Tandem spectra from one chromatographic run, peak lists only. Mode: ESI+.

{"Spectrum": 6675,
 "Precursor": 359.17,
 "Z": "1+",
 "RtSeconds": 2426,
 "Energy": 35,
 "peak_list": [[135.00, 59], [179.10, 61], [197.09, 999], [341.03, 110]]}

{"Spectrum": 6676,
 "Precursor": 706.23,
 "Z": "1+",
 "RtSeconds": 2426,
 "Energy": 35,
 "peak_list": [[246.08, 66], [252.17, 45], [270.09, 363], [287.09, 127], [288.24, 217], [384.21, 50], [402.26, 148], [420.19, 999], [421.19, 165], [556.26, 198], [557.25, 51], [574.22, 400], [575.24, 109]]}

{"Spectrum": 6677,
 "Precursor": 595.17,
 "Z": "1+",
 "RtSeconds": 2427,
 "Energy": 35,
 "peak_list": [[433.13, 66], [475.20, 87], [487.18, 102], [499.29, 65], [511.19, 44], [529.19, 201], [541.20, 66], [559.15, 175], [577.13, 999]]}

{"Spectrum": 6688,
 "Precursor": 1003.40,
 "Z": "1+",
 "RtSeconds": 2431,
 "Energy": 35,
 "peak_list": [[773.33, 161], [791.23, 571], [796.32, 256], [809.25, 162], [814.31, 327], [823.25, 381], [828.34, 141], [841.30, 288], [846.23, 469], [917.32, 192], [935.38, 196], [953.29, 999], [971.26, 800], [985.32, 855]]}

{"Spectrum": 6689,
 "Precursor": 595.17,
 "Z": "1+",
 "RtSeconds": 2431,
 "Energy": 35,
 "peak_list": [[433.16, 132], [475.23, 96], [487.21, 116], [499.15, 72], [511.09, 59], [529.14, 188], [541.13, 62], [559.14, 194], [577.14, 999]]}

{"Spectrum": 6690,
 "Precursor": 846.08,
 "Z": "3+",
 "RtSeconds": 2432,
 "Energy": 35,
 "peak_list": [[443.24, 378], [514.30, 226], [678.32, 353], [713.74, 262], [778.36, 300], [796.89, 999], [814.34, 273], [888.33, 425], [976.37, 238], [1011.74, 522], [1017.27, 328], [1047.43, 958], [1194.93, 497], [1355.32, 275]]}

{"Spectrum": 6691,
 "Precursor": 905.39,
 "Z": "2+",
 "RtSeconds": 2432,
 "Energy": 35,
 "peak_list": [[501.31, 100], [558.16, 268], [744.36, 297], [768.33, 161], [810.93, 134], [816.12, 341], [822.43, 77], [824.84, 472], [937.39, 138], [1066.47, 315], [1245.55, 70], [1252.47, 999], [1309.40, 284], [1535.48, 200]]}

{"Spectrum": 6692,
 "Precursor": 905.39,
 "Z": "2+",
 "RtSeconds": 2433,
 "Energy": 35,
 "peak_list": [[501.35, 167], [558.27, 384], [744.34, 317], [768.29, 199], [811.06, 194], [815.84, 199], [816.63, 131], [825.04, 725], [1066.45, 407], [1067.46, 126], [1252.40, 999], [1253.49, 392], [1309.48, 352], [1310.47, 154]]}

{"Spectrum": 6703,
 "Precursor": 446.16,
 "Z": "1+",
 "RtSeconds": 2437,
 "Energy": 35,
 "peak_list": [[273.19, 946], [299.17, 156], [317.13, 270], [327.13, 51], [353.10, 478], [402.10, 999], [428.16, 859]]}

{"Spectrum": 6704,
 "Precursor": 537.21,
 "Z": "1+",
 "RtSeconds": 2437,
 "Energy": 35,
 "peak_list": [[318.25, 71], [342.49, 178], [343.18, 279], [357.05, 65], [375.02, 933], [388.52, 62], [396.23, 71], [421.45, 78], [464.17, 117], [477.01, 96], [501.37, 68], [505.01, 117], [519.12, 999], [528.53, 224]]}

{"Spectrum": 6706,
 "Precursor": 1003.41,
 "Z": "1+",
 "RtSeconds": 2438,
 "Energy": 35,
 "peak_list": [[770.41, 133], [773.26, 153], [791.29, 535], [796.29, 168], [809.28, 222], [814.27, 346], [823.31, 486], [841.36, 300], [846.29, 541], [917.32, 190], [935.36, 230], [953.31, 999], [971.29, 798], [985.30, 936]]}

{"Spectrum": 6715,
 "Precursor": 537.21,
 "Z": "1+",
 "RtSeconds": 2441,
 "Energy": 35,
 "peak_list": [[343.08, 450], [372.20, 73], [373.20, 55], [374.42, 55], [375.09, 681], [418.09, 61], [433.47, 52], [483.31, 56], [487.29, 85], [501.36, 100], [505.07, 162], [519.16, 999], [527.89, 63], [528.87, 117]]}

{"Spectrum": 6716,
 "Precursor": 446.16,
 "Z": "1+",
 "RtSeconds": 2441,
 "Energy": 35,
 "peak_list": [[170.19, 45], [242.02, 76], [273.16, 952], [299.29, 80], [317.14, 265], [353.10, 562], [365.10, 60], [402.13, 915], [408.86, 52], [428.13, 999], [435.64, 46]]}

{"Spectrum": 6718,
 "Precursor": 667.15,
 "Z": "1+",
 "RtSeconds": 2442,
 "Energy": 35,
 "peak_list": [[443.20, 48], [461.19, 169], [467.03, 40], [509.24, 50], [537.14, 56], [559.21, 279], [613.22, 158], [631.09, 391], [649.09, 999]]}

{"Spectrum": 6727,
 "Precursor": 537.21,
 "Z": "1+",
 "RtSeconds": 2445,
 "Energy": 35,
 "peak_list": [[261.18, 112], [324.34, 92], [336.89, 85], [343.12, 464], [374.91, 999], [429.73, 115], [458.57, 64], [480.41, 107], [486.48, 68], [492.28, 109], [500.94, 75], [504.78, 99], [519.22, 839], [525.85, 98]]}

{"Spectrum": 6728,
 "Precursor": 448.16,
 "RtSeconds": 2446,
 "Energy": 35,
 "peak_list": [[268.07, 60], [286.10, 70], [328.09, 51], [394.20, 58], [412.22, 202], [430.15, 999]]}

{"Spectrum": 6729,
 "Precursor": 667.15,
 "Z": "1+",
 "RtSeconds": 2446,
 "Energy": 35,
 "peak_list": [[408.10, 104], [443.16, 60], [461.10, 165], [467.26, 42], [509.20, 58], [519.23, 57], [537.15, 220], [559.19, 253], [613.14, 155], [631.06, 449], [649.09, 999]]}

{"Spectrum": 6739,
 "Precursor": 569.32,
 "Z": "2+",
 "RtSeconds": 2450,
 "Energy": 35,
 "peak_list": [[260.03, 371], [373.11, 286], [444.38, 141], [519.39, 247], [520.29, 80], [522.90, 80], [551.75, 148], [560.48, 228], [618.42, 215], [619.28, 271], [765.42, 701], [878.44, 999], [879.56, 99], [961.38, 266]]}

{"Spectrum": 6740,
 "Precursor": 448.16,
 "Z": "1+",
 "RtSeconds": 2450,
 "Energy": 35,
 "peak_list": [[286.10, 56], [328.15, 52], [394.15, 73], [412.15, 198], [430.18, 999]]}

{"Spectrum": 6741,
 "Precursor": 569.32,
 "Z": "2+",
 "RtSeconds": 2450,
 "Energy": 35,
 "peak_list": [[260.02, 547], [373.12, 354], [519.33, 275], [520.26, 191], [552.00, 238], [560.29, 249], [560.90, 178], [618.37, 216], [619.31, 346], [765.40, 716], [766.42, 297], [878.44, 999], [879.46, 432], [961.49, 329]]}

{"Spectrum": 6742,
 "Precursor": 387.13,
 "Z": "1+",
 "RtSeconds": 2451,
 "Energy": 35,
 "peak_list": [[203.20, 144], [207.00, 999], [298.06, 57], [341.20, 74], [366.07, 42], [368.52, 144], [369.18, 469], [377.71, 126], [382.79, 44]]}

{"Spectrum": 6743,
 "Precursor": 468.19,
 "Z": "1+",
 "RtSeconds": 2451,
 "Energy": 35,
 "peak_list": [[294.20, 112], [306.06, 999], [432.13, 53], [450.21, 285]]}

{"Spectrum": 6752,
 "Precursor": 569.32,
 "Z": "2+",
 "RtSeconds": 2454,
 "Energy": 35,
 "peak_list": [[260.07, 467], [373.21, 283], [444.27, 155], [519.38, 279], [520.30, 123], [551.87, 250], [560.53, 321], [618.42, 206], [619.28, 276], [765.44, 792], [766.45, 113], [878.45, 999], [879.57, 205], [961.46, 301]]}

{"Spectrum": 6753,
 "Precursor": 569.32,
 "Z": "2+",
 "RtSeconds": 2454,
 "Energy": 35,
 "peak_list": [[260.04, 455], [373.17, 313], [444.28, 173], [519.36, 340], [520.28, 166], [552.05, 246], [560.61, 448], [618.38, 192], [619.30, 372], [765.40, 756], [766.43, 288], [878.49, 999], [879.54, 370], [961.48, 288]]}

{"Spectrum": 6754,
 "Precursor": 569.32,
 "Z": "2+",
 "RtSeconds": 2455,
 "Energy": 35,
 "peak_list": [[260.04, 526], [373.16, 387], [444.30, 172], [519.36, 318], [531.98, 150], [552.00, 200], [560.60, 445], [618.57, 336], [619.40, 298], [765.39, 776], [766.44, 298], [878.44, 999], [879.47, 490], [961.44, 303]]}

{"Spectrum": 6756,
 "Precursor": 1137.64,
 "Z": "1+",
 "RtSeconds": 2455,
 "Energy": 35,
 "peak_list": [[471.12, 59], [519.34, 81], [602.16, 53], [619.32, 203], [747.42, 72], [803.51, 49], [812.40, 60], [830.48, 52], [848.53, 359], [943.45, 457], [961.53, 999], [1044.45, 208], [1062.50, 768], [1119.51, 282]]}

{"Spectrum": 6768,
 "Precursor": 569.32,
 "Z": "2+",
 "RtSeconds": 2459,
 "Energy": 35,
 "peak_list": [[260.13, 435], [373.12, 292], [444.30, 211], [519.28, 310], [520.31, 148], [531.81, 155], [551.82, 233], [560.31, 305], [618.41, 305], [619.27, 338], [765.41, 777], [878.43, 999], [879.61, 200], [961.46, 283]]}

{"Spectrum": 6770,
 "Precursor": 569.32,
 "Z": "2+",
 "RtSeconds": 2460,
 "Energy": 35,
 "peak_list": [[260.03, 579], [373.13, 411], [444.25, 192], [519.34, 286], [520.27, 208], [551.83, 161], [560.58, 322], [618.46, 195], [619.33, 342], [765.38, 790], [766.37, 290], [878.45, 999], [879.48, 408], [961.41, 336]]}

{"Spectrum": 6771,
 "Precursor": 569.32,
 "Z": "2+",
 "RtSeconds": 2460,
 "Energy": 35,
 "peak_list": [[260.03, 478], [373.16, 362], [444.38, 161], [519.38, 293], [520.22, 165], [552.01, 199], [560.56, 451], [618.48, 280], [619.35, 325], [765.38, 655], [766.44, 345], [878.47, 999], [879.45, 410], [961.47, 285]]}

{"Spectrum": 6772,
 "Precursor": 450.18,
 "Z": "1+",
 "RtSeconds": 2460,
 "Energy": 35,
 "peak_list": [[166.02, 114], [270.05, 225], [396.18, 53], [414.07, 128], [432.11, 999]]}

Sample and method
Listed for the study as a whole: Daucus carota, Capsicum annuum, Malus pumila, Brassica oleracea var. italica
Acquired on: LTQ-FT (Thermo Fisher Scientific)
Sample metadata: organism: Capsicum annuum; tissue: fruit; isolate: KDRI2022_SE62_KP009
Title: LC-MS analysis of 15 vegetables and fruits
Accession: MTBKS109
